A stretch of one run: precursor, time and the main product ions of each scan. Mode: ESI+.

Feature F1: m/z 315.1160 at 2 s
0-20%: 104.9363	106.0373	121.0991	150.0626	151.0610	155.8967	163.0644	211.0735	228.0448	263.2327	284.1542	285.1598. 20-100%: 105.0341	149.0596.

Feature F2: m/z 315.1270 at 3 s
0-20%: 106.0356	121.0641	150.0619	177.0898	209.1543	240.8721	251.0519	255.9901	280.0537	292.0404	294.0757	313.0735. 20-100%: 105.0331	149.0593.

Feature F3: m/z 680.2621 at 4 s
0-20%: 288.9669	338.1010	616.3071. 20-100%: 337.1033	365.1356	366.1398.

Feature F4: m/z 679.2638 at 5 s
0-20%: 164.0687	267.2346	338.1074	384.8736	419.0011	440.9604	449.4508	554.7167. 20-100%: 337.1023	365.1341	366.1397.

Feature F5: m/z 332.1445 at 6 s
0-20%: 105.0329	150.0610	151.0952	315.1248. 20-100%: 149.0589.

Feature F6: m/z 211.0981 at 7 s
0-20%: 105.0334	125.9846	149.1327	150.0638	164.0864	175.1440	186.9691	193.0832	193.1578	201.0933	209.0739	209.1146	209.1506. 20-100%: 149.0585.

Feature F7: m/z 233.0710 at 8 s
20-100%: 105.0340	117.0508	127.0714	143.0462	158.9648	160.9890	161.9642	167.9751	181.9602	191.0608	197.0037	209.0638	217.1445	218.0683.

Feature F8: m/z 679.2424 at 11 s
0-20%: 338.1053	363.1181	367.1414	500.5052	603.0921. 20-100%: 337.1028	365.1351	366.1391.

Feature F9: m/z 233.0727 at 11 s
20-100%: 105.0341	138.1269	143.1035	143.9943	188.9865	190.9412	197.0152	197.1575	209.0621	210.0667	211.1256	217.1097	218.0716	222.1064.

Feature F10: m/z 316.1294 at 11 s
0-20%: 106.0343	150.0630	150.9765	160.9893	175.9737	177.0858	185.1470	187.9438	194.0378	254.9923	263.8622	290.9339. 20-100%: 105.0333	149.0592.

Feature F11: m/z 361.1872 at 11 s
0-20%: 106.0355	164.0786. 20-100%: 105.0320	163.0750.

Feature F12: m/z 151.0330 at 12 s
0-20%: 105.0289	130.0172	132.9929	148.0251	149.0598	151.0308. 20-100%: 110.0081	111.0083	112.0042	128.0186	129.0195	146.0301.

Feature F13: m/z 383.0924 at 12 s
0-20%: 149.0600	225.0076	232.9213	250.9397	313.1985	315.2345	321.9938	327.0330	331.2171	333.2525	356.2597	356.9502	362.8869. 20-100%: 381.1097.

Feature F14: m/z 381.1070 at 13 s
0-20%: 143.0210	170.9987	200.0444	204.0544	210.9901	230.0060	264.0614	290.0742	293.0681	335.0340. 20-100%: 203.0519	381.1096.

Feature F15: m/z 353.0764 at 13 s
0-20%: 128.9816	158.9920	179.0120	183.0555	203.0514	219.0251	283.0353. 20-100%: 204.0554	264.0792	265.0266	265.0765	272.0630	281.0717	351.1485.

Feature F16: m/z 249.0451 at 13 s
0-20%: 143.0179	147.0133	148.0127	163.0290	177.0186	190.0283	191.0190	203.0414	209.0308	219.0345	231.0341. 20-100%: 129.0027	189.0255	249.0452.

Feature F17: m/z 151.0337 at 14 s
0-20%: 111.0102	111.0275	112.0059	129.0188	130.0157	131.0202	139.0234	141.0450	146.0286	149.0599. 20-100%: 110.0076	119.0176	128.0203	137.0284.

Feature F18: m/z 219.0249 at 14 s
0-20%: 98.9753	155.0215	158.9949	177.0034	191.0394	201.0058	201.0480	209.0502. 20-100%: 200.0439	219.0273.

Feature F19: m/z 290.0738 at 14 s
0-20%: 158.9956	191.0391	201.0506	202.0418	209.0483	249.0418. 20-100%: 200.0448	290.0761.

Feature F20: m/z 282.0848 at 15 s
0-20%: 143.0178	155.0180	161.0306	173.0292	184.0501	185.0297	201.0596	203.0391	263.0604	265.0229	282.0858. 20-100%: 183.0495	192.0552	193.0567.

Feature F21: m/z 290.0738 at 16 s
0-20%: 98.9758	170.9950	191.0373	201.0473	209.0484	281.0693	290.0746. 20-100%: 200.0443.

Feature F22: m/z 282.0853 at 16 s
0-20%: 143.0201	155.0181	165.0386	185.0270	191.0388	203.0380	264.0744	265.0211	273.0853	280.1385	282.0884. 20-100%: 183.0493	192.0547	193.0551.

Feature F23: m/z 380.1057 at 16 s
0-20%: 200.0428	290.0753. 20-100%: 203.0524.

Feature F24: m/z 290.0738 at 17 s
0-20%: 98.9735	127.0386	155.0175	158.9925	164.0296	182.0337	191.0399	201.0119	201.0498	202.0429	209.0489	249.0406	290.0744. 20-100%: 200.0432.

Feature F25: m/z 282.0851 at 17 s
0-20%: 143.0190	155.0178	173.0269	183.0482	184.0476	185.0264	200.0414	203.0350	273.0780	274.0795	280.0927	282.0831. 20-100%: 192.0552	193.0550.

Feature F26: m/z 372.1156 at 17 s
0-20%: 97.0276	127.0366	174.0415	203.0394	219.0187	221.0462	265.0746	273.0811. 20-100%: 183.0512	192.0544	193.0571	281.0695	282.0856	283.0864.

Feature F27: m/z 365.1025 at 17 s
0-20%: 127.0343	143.0151	155.0176	185.0366	200.0396	203.0498	264.0774	273.0807	274.0847	275.0721	290.0731	294.0921	363.1021. 20-100%: 365.1042.

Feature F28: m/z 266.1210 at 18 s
0-20%: 100.0773	116.0712	122.0707	124.0726	177.0466	178.0495	192.0556	230.1011	250.1134	257.0722	264.1059. 20-100%: 248.1117	249.1155	266.1223.

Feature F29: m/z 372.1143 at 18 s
0-20%: 127.0379	147.0368	162.0439	173.0272	183.0494	184.0507	193.0585	245.0461	263.0570	273.0795. 20-100%: 192.0551	281.0677	282.0852	283.0860.

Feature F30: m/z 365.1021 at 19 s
0-20%: 143.9702	165.0740	185.0404	186.0494	192.0557	199.0264	201.0481	203.0530	263.0572	264.0911	272.0649	274.0835. 20-100%: 273.0812	365.1055.

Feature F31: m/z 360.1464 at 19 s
0-20%: 109.0247	198.0967	259.0770	272.0616	273.0826	289.0908	326.1185. 20-100%: 97.0299	105.0326	127.0375	145.0473	163.0738	164.0766	325.1153.

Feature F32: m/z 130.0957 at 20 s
0-20%: 87.0618	113.0889	128.0189	128.0428	128.0678	128.1037. 20-100%: 112.0861	130.0958.

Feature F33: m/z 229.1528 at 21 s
0-20%: 116.0656	123.0545	130.0489	142.0854	149.0585	184.1044	189.0845	191.0635	209.1481	210.0818	211.0978	212.1277	227.1613. 20-100%: 229.1545.

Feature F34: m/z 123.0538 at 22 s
0-20%: 94.0646	104.0730	106.0619	107.0340	107.0649	108.0443	121.0694. 20-100%: 121.0374	123.0543.

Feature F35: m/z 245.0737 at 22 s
0-20%: 112.0531	114.0439	129.0580	130.0496	131.0509	133.0495	165.0887	167.0846	178.0339	198.0459	203.0544	243.0974. 20-100%: 113.0338	200.0478.

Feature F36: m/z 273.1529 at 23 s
0-20%: 106.0368	140.0305	149.0404	150.0591	155.0289	168.0627	178.0313	200.0965	214.0443	253.0262	255.1421	256.0470. 20-100%: 99.0415	273.1525.

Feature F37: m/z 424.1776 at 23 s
0-20%: 121.0688	136.0456	147.0351	149.0616	174.9885	178.9982	180.0866	203.0093	228.0941	245.0708	268.1047	338.1817. 20-100%: 167.0674	227.0907.

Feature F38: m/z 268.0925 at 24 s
0-20%: 137.0626. 20-100%: 136.0611.

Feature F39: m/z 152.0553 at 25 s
0-20%: 106.0348	107.0464	109.0988	110.0338	110.0540	127.0512	128.0533	133.1028	134.0901	136.0526	141.0676	150.0625. 20-100%: 135.0297	152.0558.

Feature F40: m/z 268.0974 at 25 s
0-20%: 119.0347	132.0863	137.0480	137.0646	148.0469	166.1045	184.1120	215.1394	227.0575	228.0715	248.0898	266.1324. 20-100%: 136.0609.

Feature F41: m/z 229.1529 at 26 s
0-20%: 105.0319	116.0699	123.0426	142.0844	149.0594	150.0600	168.0706	209.0794	209.1511	210.0746	211.0933	227.0903. 20-100%: 167.0694	229.1537.

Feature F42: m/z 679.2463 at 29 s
0-20%: 243.0939	278.0043	302.0763	303.0966	312.0117	365.1967	367.1393	465.0695	482.0110	485.0669	500.0643. 20-100%: 337.1050	365.1334	366.1353.

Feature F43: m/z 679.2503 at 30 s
0-20%: 164.0787	338.1093	346.1656	356.0600	366.1357	367.1485	418.0285	490.5598	491.6525	531.4907	549.1065	563.1247. 20-100%: 337.1024	365.1343.

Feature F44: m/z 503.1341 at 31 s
0-20%: 163.0600	167.0683	177.0548	257.1406	259.1100	271.0450	293.0396	325.0811	338.0974	370.0642	399.0854. 20-100%: 227.0918	261.1062	503.1334.

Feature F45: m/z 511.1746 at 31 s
0-20%: 106.0388	167.0692	173.0136	178.9928	197.0120	268.0861	269.0848	295.1876	308.1115	322.0895	337.1077	356.0711	399.0928. 20-100%: 267.0820.

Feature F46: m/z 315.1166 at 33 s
0-20%: 99.0637	150.0637	169.0410	197.0121	197.0782	262.8938	306.6686. 20-100%: 105.0329	149.0587.

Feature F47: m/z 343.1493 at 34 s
0-20%: 164.0799	197.0758	211.0616	227.0907. 20-100%: 105.0329	163.0744.

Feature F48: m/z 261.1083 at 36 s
0-20%: 134.0470	145.0480	186.0267	190.0495	195.0495	214.0179	219.1204	223.0521	225.1473	226.1501	227.1642	232.0518	241.1524. 20-100%: 261.1078.

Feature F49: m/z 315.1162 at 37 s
0-20%: 106.0360	150.0605	155.0733	163.1123	175.1172	183.0599	229.9819	232.0912	234.0550	259.0844	297.1720	298.0981. 20-100%: 105.0331	149.0597.

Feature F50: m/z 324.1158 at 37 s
0-20%: 149.0560	150.0648	167.0628	193.0777	194.0574	235.0539	243.2286	267.2758	268.2678	273.1362	285.2779	305.0681	324.1200. 20-100%: 192.0751.

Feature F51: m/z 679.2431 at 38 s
0-20%: 109.0323	237.0148	309.0091	324.1017	338.0992	339.1091	345.1270	367.1315	583.0662	586.0706	605.0114. 20-100%: 337.1025	365.1348	366.1363.

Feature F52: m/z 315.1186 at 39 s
0-20%: 106.0354	113.0377	150.0625	179.0620	183.0991	186.1137	199.1021	222.0764	234.0704	237.0179	262.0789	275.1277. 20-100%: 105.0325	149.0584.

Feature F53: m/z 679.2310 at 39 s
0-20%: 150.0591	212.1230	277.9976	281.9262	295.9910	335.1757	367.1403	397.0553	504.5422	677.6763. 20-100%: 337.1038	338.1072	365.1346	366.1408.

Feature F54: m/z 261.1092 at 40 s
0-20%: 131.0715	141.0251	159.9540	209.1713	211.0589	215.1423	225.1565	226.1211	228.1724	238.0843	241.0785	243.1016	251.0673. 20-100%: 261.1085.

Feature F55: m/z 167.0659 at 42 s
0-20%: 107.0877	114.0122	114.0356	123.0425	125.9872	132.9928	139.0747	143.0266	144.9573	152.0409	153.0526	165.0500. 20-100%: 151.0390	167.0663.

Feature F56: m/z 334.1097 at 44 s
0-20%: 150.0614	155.0327	171.0632	252.0511	315.1281	332.1434. 20-100%: 105.0329	149.0587.

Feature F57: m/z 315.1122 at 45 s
0-20%: 128.0392	150.0607	151.0667	164.9152	177.0887	179.0648	199.0958	229.0365	233.0466	243.0862	283.0759	297.1730. 20-100%: 105.0329	149.0591.

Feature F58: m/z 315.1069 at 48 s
0-20%: 129.0558	150.0629	157.0754	164.0508	167.0025	167.0719	197.0131	228.0056	258.0744	279.0508	291.0387	315.1033. 20-100%: 105.0332	149.0584.

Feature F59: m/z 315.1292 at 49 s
0-20%: 100.9625	127.0737	150.0623	157.0818	159.0677	167.0283	185.0927	195.1553	246.0773	254.1071	255.0397	297.0662. 20-100%: 105.0316	149.0584.

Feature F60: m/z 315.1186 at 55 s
0-20%: 108.0423	137.1330	151.0788	157.0779	190.1303	259.1646	265.0515	267.0524	271.0308	285.1064	286.0774. 20-100%: 105.0330	149.0591	150.0627.

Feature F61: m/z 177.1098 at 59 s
0-20%: 95.0862	97.9744	99.0801	105.0401	115.0548	117.9301	123.0787	132.0060	135.0989	142.0944	150.0105	161.0421. 20-100%: 97.0643	141.0899.

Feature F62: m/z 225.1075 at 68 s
0-20%: 105.0355	125.0589	129.0898	135.9437	139.0691	149.0572	151.0814	151.1136	180.0550	183.0751	186.0108	207.1394	208.0601. 20-100%: 225.1094.

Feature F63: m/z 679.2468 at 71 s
0-20%: 137.0237	149.0574	151.0740	163.0770	309.0582	341.9949	367.1397	373.0385	545.9574	562.0028. 20-100%: 337.1052	338.1098	365.1346	366.1410.

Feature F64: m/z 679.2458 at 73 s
0-20%: 149.0551	177.8909	226.0645	286.0945	338.1076	367.0991	367.1386	381.0801	483.1380	508.5878	541.0030. 20-100%: 337.1027	365.1335	366.1394.

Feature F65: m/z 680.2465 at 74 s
0-20%: 157.9664	218.1949	223.0615	235.0528	312.9327	369.1075	485.4615	507.5260	527.1964	549.3124. 20-100%: 337.1017	338.1051	365.1341	366.1383.

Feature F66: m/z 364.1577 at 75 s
0-20%: 106.0390	143.0344	154.9820	164.0756	193.0475	215.0201	216.0504	243.0941	269.0578	301.1167	301.1408. 20-100%: 123.0430	167.0692	168.0739.

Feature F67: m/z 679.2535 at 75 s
0-20%: 149.0600	167.0733	169.0179	191.0335	234.9871	242.9840	259.0049	281.0593	338.1034	366.0561	369.1175. 20-100%: 337.1039	365.1341	366.1385.

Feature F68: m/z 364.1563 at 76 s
0-20%: 106.0385	109.0345	134.0357	149.0575	160.9942	163.0732	164.0792	165.0804	168.0701	228.0716	233.0724	287.1109. 20-100%: 123.0453	167.0687.

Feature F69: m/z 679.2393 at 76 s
0-20%: 149.0526	163.0733	167.0706	315.1223	332.1447	338.1027	343.1540	373.9760	385.1114	453.9380	622.0750. 20-100%: 337.1054	365.1335	366.1389.

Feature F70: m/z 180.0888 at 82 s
0-20%: 107.0833	118.0446	125.0937	127.0469	139.1310	144.0610	150.0714	153.0230	155.0365	165.0480. 20-100%: 143.1058	144.1071	171.0840	180.0896.

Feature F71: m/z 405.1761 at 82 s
0-20%: 96.9930	108.9984	129.0220	163.0757	180.0932	181.0518	199.0611	246.0748	264.0820	341.1581	359.1759. 20-100%: 217.0728	245.0681	263.0793.

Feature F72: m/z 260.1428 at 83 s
0-20%: 143.1056	162.0768	173.0426	181.0538	181.0901	182.0860	197.0277	217.0712	242.0194	243.0233	260.1414. 20-100%: 171.0844	180.0899	199.0639.

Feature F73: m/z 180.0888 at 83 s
0-20%: 118.0468	119.0164	125.0939	151.1791	159.9699	162.0804	162.1389	165.0844	168.0980	169.0655. 20-100%: 143.1062	144.1090	171.0835	180.0886.

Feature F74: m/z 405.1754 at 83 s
0-20%: 105.0320	127.0042	155.0363	199.0643	200.0600	246.0720	264.0880	341.1665	405.1789. 20-100%: 163.0719	217.0758	245.0701	263.0784	359.1718.

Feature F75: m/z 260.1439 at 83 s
0-20%: 118.0462	125.0932	143.1064	171.0849	181.0506	182.0881	199.0638	217.0730	223.0941	243.0271	245.0703	258.2511	260.1421. 20-100%: 180.0896.

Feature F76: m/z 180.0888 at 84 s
0-20%: 91.0276	97.9715	107.0828	118.0442	125.0957	127.0533	135.0435	144.0635	158.0763	162.0732. 20-100%: 143.1060	144.1116	171.0842	180.0897.

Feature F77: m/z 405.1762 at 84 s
0-20%: 115.0032	141.0143	163.0718	173.0484	181.0485	360.1757	365.1451	403.1482	405.1773. 20-100%: 199.0624	217.0729	245.0696	263.0816	359.1709.

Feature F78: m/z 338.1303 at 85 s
0-20%: 149.0569	150.0638	151.0937	171.0871	172.0946	184.0988	207.0940	249.0421	257.0866	260.1408	317.0292. 20-100%: 180.0888	183.0979	206.0915.

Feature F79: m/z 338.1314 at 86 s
0-20%: 121.0663	150.0655	179.0660	187.0590	197.0058	198.0910	199.0148	215.0188	248.0862	257.0916	301.1271. 20-100%: 180.0867	183.0979	206.0917.

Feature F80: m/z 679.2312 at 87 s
0-20%: 105.0279	115.0889	143.1057	165.0889	249.0271	262.0790	323.3042	338.1075	339.1075	450.0873	505.9726. 20-100%: 337.1036	365.1349	366.1345.

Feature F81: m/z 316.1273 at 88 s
0-20%: 100.9903	110.9777	140.1127	150.0652	155.0708	160.9939	169.0950	179.0592	182.0083	183.1009	215.0371	223.0966. 20-100%: 105.0335	149.0584.

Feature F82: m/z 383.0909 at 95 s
0-20%: 116.9885	125.0225	127.0424	149.0575	151.0008	172.0528	186.0433	221.0438	223.0899	225.0713	270.0729	381.1154. 20-100%: 225.1062	383.0916.

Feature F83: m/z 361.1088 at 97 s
0-20%: 106.0349	149.0260	152.0801	164.0776	165.0752	200.0628	230.0995	271.0952	303.1660. 20-100%: 105.0327	140.0457	155.0685	163.0745	199.0588.

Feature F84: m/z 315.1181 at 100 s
0-20%: 106.0342	132.8852	157.0818	165.0431	170.9803	209.0997	214.1232	231.0329	247.0797	250.0826	269.0841. 20-100%: 105.0329	149.0597	150.0628.

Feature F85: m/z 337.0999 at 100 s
0-20%: 151.0659	160.9893	177.0532	177.1149	181.0816	182.0839	183.0969	209.0775	233.0667	236.8652	261.0702	271.1098	284.0370. 20-100%: 337.1039.

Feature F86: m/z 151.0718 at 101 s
0-20%: 91.0522	106.0354	107.0480	107.0847	111.0344	119.0482	120.0511	125.0609	125.0936	126.0412	149.0238. 20-100%: 105.0325	149.0587	151.0750.

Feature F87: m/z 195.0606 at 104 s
0-20%: 105.0331	108.9701	137.0205	137.0598	151.0447	159.1002	169.0557	173.0818	174.0482	179.0381	179.0718	185.0629	193.0833. 20-100%: 195.0624.

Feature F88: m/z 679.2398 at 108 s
0-20%: 150.9789	198.9846	243.0554	264.0527	338.1091	347.0557	379.0493	414.4192	527.4794	593.1099	600.1222. 20-100%: 337.1039	365.1364	366.1371.

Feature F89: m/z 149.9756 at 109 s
0-20%: 99.0242	105.0728	106.0350	108.9972	110.0103	119.0491	126.9774	131.9738	137.0587	138.0380	140.0400	147.0290. 20-100%: 105.0332	149.9765.

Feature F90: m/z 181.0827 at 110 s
0-20%: 94.0415	97.9675	113.9607	117.0487	125.0597	135.0770	147.0775	159.9669	163.0757. 20-100%: 133.0274	137.0576	165.0548	165.0893	181.0829.

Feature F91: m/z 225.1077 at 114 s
0-20%: 91.0561	107.0898	126.0382	139.9883	141.9565	149.0596	157.0506	165.0876	167.0694	181.0016	189.0902	202.0984	209.1482. 20-100%: 225.1094.

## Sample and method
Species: Homo sapiens
Acquired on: maXis
Preparation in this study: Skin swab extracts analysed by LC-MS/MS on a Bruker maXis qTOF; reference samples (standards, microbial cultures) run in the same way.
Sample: material: skin swab
Data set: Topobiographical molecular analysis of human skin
